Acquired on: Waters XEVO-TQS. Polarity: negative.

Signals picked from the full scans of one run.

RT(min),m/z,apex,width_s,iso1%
9.11,58.755,2.0e7,16,-
9.11,58.819,1.9e7,16,-
9.11,58.883,1.9e7,16,-
9.11,212.966,1.2e7,8,-
9.11,213.030,1.1e7,8,-
9.11,173.262,1.1e7,18,-
9.11,212.902,8.6e6,16,-
9.11,213.094,8.1e6,16,-
9.11,232.945,6.1e6,18,-
9.11,173.455,5.6e6,12,-
9.11,155.203,5.5e6,20,-
9.14,168.716,4.5e7,18,-
9.14,168.652,4.0e7,18,-
9.14,168.588,3.3e7,20,-
9.14,173.391,6.4e6,10,-
9.18,168.524,3.3e7,16,-
9.18,59.075,1.5e7,16,-
9.18,58.499,1.0e7,16,-
9.21,59.203,2.1e7,14,-
9.21,59.267,1.9e7,12,-
9.21,58.691,1.8e7,14,-
9.21,59.139,1.7e7,14,-
9.21,59.011,1.7e7,14,-
9.21,58.627,1.7e7,14,-
9.21,58.947,1.6e7,16,-
9.21,58.563,1.4e7,14,-
9.21,59.331,1.3e7,12,-
9.21,169.484,6.9e6,18,-
9.21,154.499,6.6e6,12,-
9.21,58.434,5.7e6,14,-
9.45,262.913,7.0e6,10,-
9.45,262.849,5.2e6,8,-
9.48,169.484,1.1e7,14,-
9.48,173.455,8.9e6,8,-
9.48,58.434,6.3e6,16,-
9.48,169.548,5.6e6,14,-
9.52,173.326,1.0e7,18,-
9.52,58.499,9.1e6,16,-
9.55,58.627,1.6e7,12,-
9.55,213.222,1.1e7,10,-
9.55,213.158,1.1e7,8,-
9.55,213.030,1.0e7,8,-
9.55,212.966,9.7e6,10,-
9.55,212.838,9.6e6,10,-
9.55,213.414,7.3e6,8,-
9.58,58.819,1.7e7,14,-
9.58,58.691,1.7e7,14,-
9.58,58.755,1.6e7,16,-
9.58,59.203,1.4e7,18,-
9.58,58.563,1.3e7,14,-
9.58,59.267,1.3e7,16,-
9.58,213.286,1.0e7,8,-
9.58,212.774,9.2e6,12,-
9.58,59.331,9.1e6,16,-
9.58,213.350,8.7e6,10,-
9.62,233.137,5.6e6,20,-
9.89,194.715,5.5e6,8,-
